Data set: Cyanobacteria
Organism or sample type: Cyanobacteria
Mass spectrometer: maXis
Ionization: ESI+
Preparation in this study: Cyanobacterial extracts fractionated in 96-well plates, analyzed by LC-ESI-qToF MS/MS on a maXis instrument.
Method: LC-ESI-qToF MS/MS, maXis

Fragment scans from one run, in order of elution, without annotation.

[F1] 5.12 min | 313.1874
295.2133;224
294.9471;267
273.1479;999
259.0409;235
248.1634;283
233.1559;230
190.1285;267
157.0931;267
105.0662;235
77.0610;256

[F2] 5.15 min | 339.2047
337.2562;87
337.2435;96
337.1992;999
322.2516;91
319.2230;88
277.1120;76
272.2169;72
261.0632;71
238.0901;71
233.1925;79

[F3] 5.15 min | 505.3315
469.2988;624
445.2029;551
437.1428;593
434.2513;572
433.2518;999
301.1737;551
230.0952;510
135.0777;531
112.0186;822
105.0683;604

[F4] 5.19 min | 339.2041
337.1955;999
302.2177;97
301.2399;94
289.3414;87
275.1116;137
257.1071;94
219.9669;85
219.1429;152
143.0742;95
140.0525;85

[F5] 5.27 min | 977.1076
503.0299;102
502.0242;408
501.0292;170
500.0267;999
499.0311;114
498.0292;644
406.0913;128
404.0940;156
295.0785;173
293.0786;191

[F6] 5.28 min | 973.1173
502.0250;319
501.0307;175
500.0269;984
499.0338;204
498.0294;999
464.0464;109
462.0512;126
406.0924;92
404.0931;203
293.0791;146

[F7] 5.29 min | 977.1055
504.0226;73
503.0251;102
502.0246;464
501.0306;202
500.0276;999
499.0320;131
498.0296;597
406.0901;59
404.0936;43
293.0805;46

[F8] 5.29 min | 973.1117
502.0230;290
501.0273;166
500.0262;935
499.0322;186
498.0292;999
464.0450;77
462.0535;138
404.0954;143
295.0758;90
293.0805;135

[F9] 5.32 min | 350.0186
348.1976;118
348.0093;128
330.1815;179
324.0034;175
322.0082;370
320.0140;198
172.0277;114
170.0294;999
169.0349;115
168.0322;994

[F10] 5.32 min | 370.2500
352.2250;170
231.1424;207
214.1213;999
202.1173;242
201.1156;381
200.0992;225
186.1241;367
178.1225;151
110.0572;272
105.0678;267

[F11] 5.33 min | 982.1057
505.0241;132
504.0216;409
503.0268;321
502.0247;999
501.0293;373
500.0278;976
498.0289;182
464.0472;110
406.0913;164
293.0779;141

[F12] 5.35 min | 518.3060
516.2739;241
516.2325;196
507.4902;204
487.2597;312
486.2602;999
461.2526;304
460.2469;595
381.1273;270
285.1417;208
269.1262;192

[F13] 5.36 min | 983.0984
505.0277;142
504.0234;691
503.0274;347
502.0240;999
501.0302;327
500.0266;612
466.0495;94
464.0492;139
406.0918;136
295.0773;223

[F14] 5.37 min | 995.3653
520.2944;70
519.2905;253
518.2863;999
501.0230;87
500.2749;151
500.0242;175
498.0302;175
487.2572;108
486.2592;209
293.0759;70

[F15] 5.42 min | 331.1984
329.2325;70
329.1660;79
324.6783;54
281.1888;54
245.1130;118
216.1133;52
206.0823;55
205.0806;999
193.0812;63
157.0981;55

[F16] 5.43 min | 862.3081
536.6784;63
502.0103;87
500.0273;153
498.0284;121
387.2427;85
386.2395;262
385.2339;999
385.1926;96
381.2057;107
325.2091;104

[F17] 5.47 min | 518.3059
516.2651;597
490.1909;588
486.2632;322
391.9543;470
372.2285;999
340.1882;351
292.1638;754
263.1237;305
258.1808;309
211.9729;317

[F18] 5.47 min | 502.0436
500.2946;107
500.2372;139
500.0292;999
499.0292;165
442.0742;107
296.0795;149
295.0766;115
172.0339;125
170.0300;236
147.0751;101

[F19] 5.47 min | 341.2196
339.1899;999
326.2157;377
323.1911;289
286.9221;295
207.1583;302
202.0961;339
201.1324;308
167.0632;358
148.0955;283
145.1025;283

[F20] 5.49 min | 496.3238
455.2989;475
454.2938;832
437.2895;428
436.2815;999
420.2852;245
404.0930;222
334.2104;290
294.1849;222
259.1893;233
258.1826;239

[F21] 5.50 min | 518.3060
500.2767;377
490.1962;377
460.2431;420
431.2276;356
393.9615;329
391.9540;393
372.2269;999
264.1348;313
249.1239;500
211.9814;823

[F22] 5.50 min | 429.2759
427.2460;413
373.2226;233
370.2386;211
369.2365;999
354.1974;807
349.1945;249
309.2158;356
299.2013;207
211.1130;268
105.0692;203

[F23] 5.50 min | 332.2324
270.2252;318
204.1071;326
175.1079;355
173.1311;389
166.0563;334
165.0508;999
157.0975;389
156.0917;267
153.0530;272
119.0832;309

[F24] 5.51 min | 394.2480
372.2166;185
360.2401;85
355.2047;252
354.2008;999
317.2125;140
315.1954;107
252.1219;98
219.1467;88
155.0840;85
123.1177;85

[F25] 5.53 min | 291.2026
273.1836;649
248.0944;724
245.0223;799
237.1634;574
213.1690;562
189.1226;562
185.0878;587
173.1319;999
145.0985;637
121.0985;549

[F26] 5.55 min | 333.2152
331.1865;511
306.9314;389
287.2051;450
285.9652;374
213.0376;389
189.1610;358
185.0933;427
177.0747;396
166.0536;366
165.0512;999

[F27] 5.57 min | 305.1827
303.2271;688
303.1895;336
303.1545;659
247.1657;340
195.0690;319
177.0520;432
175.1441;386
137.0204;999
125.0155;378
109.1000;327

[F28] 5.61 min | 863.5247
500.0207;139
447.2504;205
444.2389;391
443.2386;999
392.2090;155
387.2421;134
385.2307;143
384.2180;300
383.2181;906
323.1958;136

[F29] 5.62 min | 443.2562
427.2813;70
402.2330;71
401.2273;144
399.2899;72
385.2220;88
384.2209;308
383.2191;999
323.2008;85
316.0429;60
287.1585;56

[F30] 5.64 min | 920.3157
504.0340;364
502.0246;599
501.0229;296
500.0252;956
498.0323;999
496.2358;257
406.0970;303
404.0865;339
401.2286;243
293.0804;264

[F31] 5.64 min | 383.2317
381.2801;752
381.2041;999
367.2174;556
366.2405;436
343.2243;969
341.2106;466
326.2133;503
325.2090;451
309.2008;796
227.1295;436

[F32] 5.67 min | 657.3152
608.2523;317
607.2545;999
580.2605;207
579.2627;201
561.2099;226
533.2115;272
376.2307;239
371.1811;239
341.2065;462
297.1836;233

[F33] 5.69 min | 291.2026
289.1510;999
273.1797;78
257.1891;84
242.0868;90
233.1723;140
233.0888;118
232.1656;189
227.1573;90
213.1288;90
199.1433;76

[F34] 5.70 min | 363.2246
361.2319;999
301.2130;681
301.1665;568
275.0779;625
271.1930;590
201.1800;556
182.0996;579
171.1185;647
169.0989;556
157.0656;568

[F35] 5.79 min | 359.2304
357.2007;452
357.1444;208
311.1535;150
283.1986;136
271.1677;171
270.1570;999
229.1192;362
207.1009;154
205.1168;144
159.0778;226

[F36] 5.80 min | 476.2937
445.2542;169
444.2481;193
352.0025;392
351.0034;131
350.0031;700
349.0073;217
348.0071;783
320.0075;273
170.0293;417
168.0313;999

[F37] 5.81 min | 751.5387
429.2527;91
388.2493;227
387.2493;999
386.2437;152
385.2322;165
349.2342;86
341.2038;74
327.2301;75
326.2084;78
272.0594;73

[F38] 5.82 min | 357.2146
355.2397;205
355.1968;218
354.2369;183
311.1616;248
271.1605;183
270.1573;999
234.1546;183
233.1472;225
229.1165;428
149.0545;176

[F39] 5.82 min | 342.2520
340.1840;802
324.2122;774
307.2310;662
262.0962;732
203.0957;676
189.0349;676
163.0814;718
161.1056;690
145.0974;999
125.0105;704

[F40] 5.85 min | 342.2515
340.1956;999
327.2272;382
324.1966;466
323.1967;860
301.2178;472
277.1945;387
276.9197;357
178.8456;387
158.1151;345
138.0969;357

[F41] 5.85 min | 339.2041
337.2290;999
337.1700;567
323.1929;639
320.2563;990
317.7226;558
273.1900;576
233.1558;567
215.1342;558
189.1280;477
183.1217;495

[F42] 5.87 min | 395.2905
393.2243;139
379.1360;175
375.2443;161
373.2370;154
315.1899;234
307.1832;358
283.1850;127
267.1873;205
266.1831;999
121.0966;137

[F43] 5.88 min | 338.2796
336.2471;406
323.1992;677
320.2583;999
301.2495;367
301.2150;503
293.1382;354
278.2452;406
233.1491;335
197.0515;329
191.1040;329

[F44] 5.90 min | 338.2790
336.2452;175
323.1941;268
321.2637;215
320.2570;999
278.2417;308
256.1437;169
234.1509;172
233.1566;205
205.1833;169
149.1270;275

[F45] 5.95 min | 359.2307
357.2000;999
344.2236;134
329.1603;152
319.2255;151
301.2139;113
279.1928;121
277.1793;288
259.1230;124
230.1226;114
207.0991;123

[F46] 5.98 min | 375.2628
373.2361;999
373.1594;999
353.9927;868
325.1703;737
306.0987;753
242.0716;720
184.1306;786
167.0992;786
149.0926;720
121.0614;835

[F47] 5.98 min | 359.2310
357.2010;999
357.1439;184
341.2105;238
277.1722;173
271.1261;324
230.1243;556
218.0667;175
189.0863;425
137.0584;205
110.0624;170

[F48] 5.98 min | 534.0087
531.9893;999
500.0119;119
498.0137;216
497.0212;157
496.0179;360
170.0300;121
168.0323;327
129.0503;157
112.0190;257
96.0785;122

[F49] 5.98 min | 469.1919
467.2787;44
467.1738;74
388.2522;305
387.2480;999
344.0383;44
201.9896;51
199.1106;30
169.0981;34
159.1159;32
145.0989;32

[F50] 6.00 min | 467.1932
389.2601;51
388.2519;305
387.2495;999
177.1211;23
159.1173;29

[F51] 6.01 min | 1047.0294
537.9814;263
536.9874;144
535.9858;880
534.9889;268
533.9882;999
532.9945;106
531.9908;456
500.0063;170
498.0095;314
496.0136;171

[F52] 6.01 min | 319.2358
317.2061;661
301.2122;999
299.1914;567
229.1549;567
219.1111;526
187.1426;526
167.0822;574
131.0875;560
128.0616;601
107.0863;621

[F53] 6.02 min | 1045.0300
537.9838;138
536.9896;110
535.9868;680
534.9908;164
533.9898;999
532.9953;97
531.9922;586
500.0073;69
498.0128;130
496.0140;81

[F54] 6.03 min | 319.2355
317.2068;515
301.2129;999
299.1949;203
239.1745;237
230.1341;200
229.1155;215
205.1173;200
185.1301;215
155.0842;190
143.0823;325

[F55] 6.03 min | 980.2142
537.9830;220
535.9852;623
533.9897;999
531.9903;437
500.0089;250
498.0124;318
469.1735;539
467.1750;480
388.2516;205
387.2498;625

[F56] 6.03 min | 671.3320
669.4122;999
669.2776;236
654.2895;227
653.2979;389
621.2661;536
607.2424;182
594.2841;342
593.2739;667
493.2108;192
161.0963;188

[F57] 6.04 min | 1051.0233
539.9753;88
538.9869;113
537.9822;463
536.9901;260
535.9863;999
534.9936;196
533.9877;521
502.0026;100
500.0095;265
498.0108;302

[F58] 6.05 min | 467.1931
465.2617;109
451.2636;65
388.2545;329
387.2512;999
385.2283;149
342.0353;115
314.7999;65
219.0912;64
201.9938;79
144.0473;69

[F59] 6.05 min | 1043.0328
537.9822;83
536.9891;71
535.9852;544
534.9912;159
533.9873;999
532.9941;108
531.9908;696
500.0083;122
498.0126;327
496.0139;243

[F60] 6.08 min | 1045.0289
537.9798;177
536.9833;138
535.9840;565
534.9900;211
533.9885;999
532.9934;161
531.9907;434
500.0078;173
498.0092;302
496.0124;228
